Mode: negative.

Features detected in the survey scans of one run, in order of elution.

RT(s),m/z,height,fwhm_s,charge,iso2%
1001,144.918,2.3e1,46,-,-
1001,169.977,1.5e1,14,-,-
1001,246.822,6.1e0,14,-,-
1002,692.510,1.5e1,8,-,-
1002,244.811,1.2e1,6,-,-
1003,593.136,3.4e1,5,-,-
1003,714.162,2.5e1,21,-,-
1003,185.855,9.9e0,14,-,-
1003,125.930,8.1e0,5,-,-
1004,927.210,2.1e1,10,-,-
1005,806.606,3.7e1,13,1,-
1005,485.265,2.8e1,8,-,-
1005,180.980,1.6e1,15,-,-
1005,183.856,9.1e0,7,-,-
1006,384.697,2.0e1,8,-,-
1006,763.567,1.1e1,11,-,-
1006,136.888,9.1e0,6,-,-
1006,468.987,8.8e0,10,-,-
1007,169.980,2.0e1,12,-,-
1007,176.838,1.9e1,21,-,-
1007,142.881,1.7e1,13,-,-
1007,216.847,1.5e1,10,-,-
1007,156.892,1.1e1,5,-,-
1007,760.609,1.0e1,13,-,-
1007,218.990,9.1e0,7,-,-
1007,398.220,8.8e0,7,-,-
1008,219.974,2.5e1,35,-,-
1008,258.969,2.3e1,5,-,-
1008,518.954,1.3e1,6,-,-
1008,718.542,6.1e0,13,-,-
1008,907.145,5.1e0,5,-,-
1009,294.173,2.2e1,10,-,-
1009,645.505,1.5e1,6,-,-
1009,235.815,1.2e1,9,-,-
1009,196.996,1.0e1,7,-,-
1009,811.170,7.1e0,12,-,-
1009,791.177,7.1e0,15,-,-
1010,102.931,1.7e1,10,-,-
1011,118.923,2.2e1,41,-,-
1011,1001.203,1.7e1,10,-,-
1011,685.173,1.0e1,12,-,-
1011,503.123,7.3e0,15,-,-
1012,159.885,1.5e1,11,-,-
1013,397.211,2.9e1,9,-,-
1013,268.771,1.5e1,11,-,-
1013,114.928,1.3e1,7,-,-
1013,481.335,9.1e0,6,-,-
1013,585.394,6.1e0,10,-,-
1014,134.888,2.2e1,9,-,-
1014,164.887,1.0e1,26,-,-
1015,715.160,1.6e1,10,-,-
1015,116.185,1.5e1,5,-,-
1016,691.518,4.1e1,30,-,-
1016,295.174,1.6e1,6,-,-
1016,202.847,9.1e0,8,-,-
1016,717.551,6.1e0,17,-,-
1017,169.872,1.8e1,16,-,-
1018,126.900,2.0e1,28,-,-
1018,789.202,1.3e1,9,-,-
1018,645.516,1.3e1,8,-,-
1018,198.860,1.2e1,9,-,-
1018,425.339,7.1e0,7,-,-
1019,178.838,1.9e1,10,-,-
1019,132.919,1.9e1,6,-,-
1019,169.982,1.8e1,8,-,-
1019,667.492,1.8e1,11,-,-
1019,439.361,1.4e1,6,-,-
1020,161.888,2.2e1,8,-,-
1020,218.819,1.3e1,9,-,-
1020,790.190,1.2e1,9,-,-
1020,179.003,1.2e1,11,-,-
1021,158.890,1.4e1,7,-,-
1021,517.117,1.2e1,20,-,-
1021,164.892,9.8e0,7,-,-
1021,381.698,7.1e0,12,-,-
1021,638.121,7.1e0,7,-,-
1022,136.887,1.5e1,12,-,-
1022,436.039,6.1e0,4,-,-
1022,220.978,6.1e0,9,-,-
1022,166.985,4.1e0,6,-,-
1024,234.814,2.2e1,14,-,-
1024,637.130,1.8e1,15,-,-
1024,518.965,1.2e1,8,-,-
1024,384.702,1.0e1,6,-,-
1025,102.928,1.7e1,15,-,-
1025,1325.319,7.1e0,6,-,-
1025,635.019,5.1e0,9,-,-
1025,315.169,5.1e0,10,-,-
1026,144.879,3.0e1,57,-,-
1026,763.560,1.4e1,5,-,-
1026,146.958,1.3e1,14,-,-
1026,156.888,1.2e1,19,-,-
1026,116.180,1.1e1,7,-,-
1026,710.537,1.0e1,7,-,-
1027,184.858,3.0e1,21,-,-
1027,692.519,2.4e1,21,-,-
1027,927.205,1.8e1,5,-,-
1027,764.539,1.7e1,6,-,-
1027,218.816,1.7e1,15,-,-
1027,270.774,1.7e1,13,-,-
1027,325.172,1.7e1,16,-,-
1027,158.886,1.6e1,32,-,-
1027,805.175,1.5e1,18,-,-
1027,609.127,1.3e1,12,-,-
1027,665.126,5.8e0,9,-,-
1028,693.513,1.4e1,7,-,-
1028,653.456,1.4e1,10,-,-
1028,265.140,1.1e1,9,-,-
1028,438.336,1.1e1,11,-,-
1029,759.591,2.5e1,10,1,-
1029,198.856,2.4e1,17,-,-
1029,468.979,1.2e1,12,-,-
1029,190.879,6.1e0,9,-,-
1030,114.929,1.4e1,9,-,-
1030,397.215,1.4e1,9,-,-
1030,486.270,1.2e1,6,-,-
1030,135.896,1.0e1,6,-,-
1030,638.136,9.1e0,8,-,-
1030,220.814,6.1e0,9,-,-
1030,133.918,4.1e0,8,-,-
1031,102.926,1.2e1,11,-,-
1031,216.844,1.0e1,10,-,-
1031,101.969,4.1e0,11,-,-
1033,102.930,1.8e1,14,-,-
1033,180.982,1.7e1,16,-,-
1033,811.166,9.1e0,9,-,-
1033,223.017,5.1e0,5,-,-
1034,501.113,2.2e1,15,-,-
1034,146.895,1.2e1,6,-,-
1034,148.895,6.1e0,12,-,-
1035,485.260,2.7e1,26,-,-
1035,169.980,2.6e1,39,-,-
1035,760.583,1.9e1,6,-,-
1035,113.987,1.0e1,9,-,-
1035,258.803,5.1e0,15,-,-
1036,134.889,3.1e1,33,-,-
1036,114.933,1.1e1,13,-,-
1036,575.101,9.3e0,9,-,-
1037,309.162,1.3e1,22,-,-
1037,265.142,1.2e1,4,-,-
1037,380.701,9.1e0,6,-,-
1037,865.607,5.1e0,8,-,-
1038,130.986,1.3e1,8,-,-
1038,218.821,1.2e1,6,-,-
1039,196.993,1.4e1,5,-,-
1039,179.005,1.3e1,10,-,-
1039,280.978,7.8e0,5,-,-
1039,638.121,6.7e0,10,-,-
1040,167.870,2.0e1,15,-,-
1040,135.893,1.1e1,11,-,-
1040,353.181,7.1e0,8,-,-
1040,701.167,7.1e0,10,-,-
1041,685.164,1.4e1,9,-,-
1041,573.072,7.1e0,8,-,-
1042,144.919,1.8e1,24,-,-
1045,595.143,1.3e1,20,-,-
1045,790.180,1.2e1,10,-,-
1045,228.844,4.1e0,11,-,-
1046,218.980,1.3e1,8,-,-
1046,737.576,1.3e1,14,-,-
1046,1003.226,1.2e1,6,-,-
1047,258.975,3.2e1,32,-,-
1047,501.120,2.4e1,10,-,-
1047,711.483,1.0e1,12,-,-
1047,117.126,6.1e0,10,-,-
1048,425.092,1.8e1,21,-,-
1048,668.499,1.5e1,7,-,-
1048,130.986,1.5e1,11,-,-
1048,156.887,1.5e1,31,-,-
1048,121.022,6.1e0,9,-,-
1049,714.164,3.6e1,15,-,-
1049,126.901,1.9e1,36,-,-
1049,136.887,1.4e1,13,-,-
1049,809.583,8.6e0,11,-,-
1049,835.576,8.1e0,9,-,-
1050,695.524,3.3e1,14,-,-
1050,637.117,2.3e1,6,-,-
1050,585.343,8.1e0,10,-,-
1052,691.511,3.9e1,41,1,-
1052,759.585,3.2e1,18,-,-
1052,1001.225,1.6e1,18,-,-
1052,180.985,1.2e1,9,-,-
1052,790.193,1.1e1,18,-,-
1052,502.135,1.1e1,9,-,-
1052,311.161,6.1e0,8,-,-
1053,180.835,2.2e1,18,-,-
1053,397.324,1.4e1,8,-,-
1054,669.471,2.8e1,8,-,-
1054,161.887,1.8e1,29,-,-
1054,670.459,1.2e1,7,-,-
1054,765.564,1.0e1,9,-,-
1054,428.976,8.1e0,4,-,-
1054,143.891,8.1e0,23,-,-
1055,162.887,2.8e1,17,-,-
1055,425.083,2.3e1,14,-,-
1055,164.891,2.0e1,15,-,-
1055,723.549,1.4e1,11,-,-
1055,156.891,1.2e1,11,-,-
1055,309.168,9.1e0,5,-,-
1056,441.235,2.8e1,16,-,-
1056,822.582,1.3e1,7,-,-
1056,458.970,8.0e0,9,-,-
1057,178.836,2.9e1,30,-,-
1057,176.839,2.2e1,17,-,-
1057,168.980,1.2e1,10,-,-
1058,485.270,4.2e1,13,1,-
1058,169.871,4.1e1,18,-,-
1058,167.870,3.4e1,12,-,-
1058,171.868,1.5e1,8,-,-
1059,118.923,1.4e1,14,-,-
1059,125.925,1.2e1,9,-,-
1060,144.917,3.7e1,9,-,-
1060,626.849,2.5e1,7,-,-
1060,645.514,2.1e1,9,-,-
1062,588.871,3.8e1,8,-,-
1062,129.972,3.3e1,9,-,-
1062,426.921,1.6e1,8,-,-
1062,950.737,1.2e1,7,-,-
1063,169.982,2.2e1,5,-,-
1063,645.509,2.0e1,6,-,-
1063,134.892,1.5e1,10,-,-
1064,789.186,3.2e1,22,-,-
1064,157.004,2.9e1,7,-,-
1064,604.848,2.9e1,7,-,-
1064,915.562,1.4e1,10,-,-
1065,259.804,2.6e1,8,-,-
1065,261.805,2.1e1,8,-,-
1065,692.507,2.1e1,16,-,-
1065,947.182,1.4e1,4,-,-
1066,325.174,2.1e1,22,-,-
1074,103.916,3.2e1,11,-,-
1076,202.897,3.3e1,6,-,-
1076,214.822,3.1e1,9,-,-
1076,247.804,2.8e1,8,-,-
1077,785.410,4.1e1,9,-,-
1077,220.826,3.5e1,10,-,-
1077,240.856,3.1e1,12,-,-
1077,336.764,3.1e1,6,-,-
1077,333.757,3.0e1,11,-,-
1078,701.464,4.0e1,8,-,-
1078,216.821,3.9e1,19,-,-
1078,214.818,3.3e1,13,-,-
1078,244.852,3.2e1,12,-,-
1078,475.638,3.2e1,8,-,-
1078,418.729,3.1e1,10,-,-
1079,215.820,3.8e1,9,-,-
1079,184.881,3.7e1,8,-,-
1079,296.779,3.6e1,14,-,-
1079,312.774,3.4e1,6,-,-
1079,354.708,2.8e1,6,-,-
1079,148.896,2.7e1,21,-,-
1080,355.703,4.1e1,16,-,-
1080,581.547,4.1e1,11,-,-
1080,745.446,3.9e1,9,-,-
1080,630.532,3.1e1,8,-,-
1080,499.604,2.5e1,8,-,-
1080,372.707,2.5e1,9,-,-
1081,401.704,3.8e1,12,-,-
1081,187.882,3.5e1,21,-,-
1081,166.886,3.4e1,22,-,-
1081,689.468,3.1e1,13,-,-
1081,140.895,3.0e1,47,-,-
1081,249.803,2.9e1,14,-,-
1081,246.852,2.8e1,11,-,-
1081,137.002,2.8e1,13,-,-
1083,504.598,4.1e1,6,-,-
1083,378.710,3.6e1,9,-,-
1083,700.462,3.3e1,12,-,-
1083,547.589,3.1e1,5,-,-
1083,749.444,3.1e1,8,-,-
1084,733.444,4.1e1,6,-,-
1084,779.416,3.9e1,9,-,-
1084,655.490,3.8e1,8,-,-
1084,188.882,3.7e1,17,-,-
1084,801.379,3.4e1,7,-,-
1085,400.692,4.1e1,11,-,-
1085,399.697,3.6e1,8,-,-
1085,656.481,3.3e1,12,-,-
1085,484.670,3.0e1,13,-,-
1085,759.446,2.8e1,10,-,-
1085,605.528,2.1e1,10,-,-
1086,515.583,3.8e1,11,-,-
1086,624.552,3.3e1,6,-,-
1086,458.665,3.1e1,10,-,-
1087,585.549,3.6e1,6,-,-
1087,511.595,3.5e1,11,-,-
1087,438.669,3.3e1,6,-,-
1087,501.600,3.0e1,9,-,-
1087,676.479,2.5e1,11,-,-
1087,396.816,2.3e1,10,-,-
1088,770.439,2.9e1,6,-,-
1088,576.533,2.9e1,9,-,-
1088,603.534,2.4e1,7,-,-
1089,442.664,3.8e1,6,-,-
1089,163.884,3.8e1,16,-,-
1089,441.668,3.8e1,9,-,-
1089,188.878,2.8e1,8,-,-
1091,455.663,3.3e1,14,-,-
1091,582.554,3.2e1,8,-,-
1091,460.660,2.8e1,5,-,-
1091,626.571,2.7e1,13,-,-
1091,657.483,2.6e1,5,-,-
1091,716.455,2.5e1,11,-,-
1091,145.891,2.4e1,28,-,-
1092,506.591,3.8e1,14,-,-
1092,583.551,3.6e1,6,-,-
1092,502.600,3.3e1,5,-,-
1093,505.595,3.3e1,14,-,-
1093,525.676,2.2e1,14,-,-
1093,244.844,2.0e1,9,-,-
1094,247.931,2.8e1,14,-,-
1094,616.554,2.6e1,13,-,-
1094,500.598,2.1e1,10,-,-
1095,365.709,3.9e1,6,-,-
1095,146.895,3.9e1,9,-,-
1095,551.593,2.5e1,6,-,-
1095,274.786,2.3e1,15,-,-
1095,295.778,2.2e1,7,-,-
1095,376.691,2.1e1,6,-,-
1095,830.444,1.9e1,8,-,-
1096,367.714,3.3e1,13,-,-
1096,390.816,3.0e1,16,-,-
1096,503.591,2.9e1,6,-,-
1096,536.714,2.2e1,7,-,-
1096,740.455,2.1e1,11,-,-
1097,393.813,2.2e1,12,-,-
1098,438.666,2.7e1,7,-,-
1098,403.697,2.5e1,6,-,-
1099,439.656,2.6e1,5,-,-
1099,216.817,2.6e1,7,-,-
1100,394.816,2.7e1,8,-,-
1101,445.667,3.9e1,18,-,-
1101,502.593,2.9e1,8,-,-
1101,503.600,2.7e1,6,-,-
1101,270.786,2.4e1,9,-,-
1101,556.602,2.4e1,13,-,-
1102,593.547,4.1e1,10,-,-
1102,501.611,2.6e1,11,-,-
1102,400.706,2.6e1,8,-,-
1102,745.463,2.4e1,9,-,-
1102,675.586,2.2e1,12,-,-
1103,344.845,2.0e1,7,-,-
1103,630.543,2.0e1,7,-,-
1103,103.915,1.4e1,9,-,-
1104,448.661,4.2e1,16,-,-
1105,670.529,2.9e1,10,-,-
1105,509.598,2.9e1,20,-,-
1105,404.700,2.8e1,5,-,-
1105,454.669,2.7e1,7,-,-
1105,402.698,2.7e1,5,-,-
1105,312.779,2.5e1,14,-,-
1105,246.842,2.1e1,6,-,-
1106,447.665,4.1e1,21,-,-
1106,510.595,3.0e1,13,-,-
1106,285.768,1.7e1,13,-,-
1107,299.777,4.1e1,18,-,-
1107,753.491,2.5e1,4,-,-
1107,450.741,2.1e1,8,-,-
1107,614.534,1.3e1,10,-,-
1108,455.678,2.5e1,7,-,-
1108,273.788,1.7e1,12,-,-
1109,359.701,3.6e1,10,-,-
1109,536.685,3.0e1,7,-,-
1109,391.814,2.5e1,14,-,-
1109,587.559,2.5e1,6,-,-
1109,595.540,2.5e1,11,-,-
1109,216.819,1.9e1,15,-,-
1109,272.786,1.7e1,5,-,-
1109,503.590,1.6e1,12,-,-
1109,419.673,1.3e1,8,-,-
1110,296.782,2.9e1,10,-,-
1110,240.856,2.7e1,22,-,-
1110,399.704,2.3e1,6,-,-
1110,403.703,2.1e1,19,-,-
1110,142.894,1.6e1,7,-,-
1111,449.662,4.1e1,12,-,-
1111,247.931,3.1e1,14,-,-
1111,457.762,1.9e1,14,-,-
1111,457.661,1.7e1,14,-,-
1112,432.647,2.2e1,6,-,-
1112,739.436,1.8e1,13,-,-
1112,699.489,1.6e1,13,-,-
1113,359.709,3.6e1,11,-,-
1113,669.569,2.0e1,4,-,-
1113,401.706,1.9e1,16,-,-
1113,598.541,1.5e1,5,-,-
1114,442.668,2.3e1,9,-,-
1114,589.560,2.0e1,9,-,-
1115,441.677,2.3e1,13,-,-
1115,514.595,2.1e1,12,-,-
1115,188.881,1.7e1,22,-,-
1116,520.599,1.9e1,9,-,-
1116,723.453,1.8e1,7,-,-
1116,532.704,1.3e1,5,-,-
1117,450.752,2.0e1,11,-,-
1117,238.860,1.8e1,21,-,-
1118,270.787,2.2e1,6,-,-
1118,244.853,2.2e1,10,-,-
1118,529.669,1.9e1,7,-,-
1118,187.881,1.8e1,11,-,-
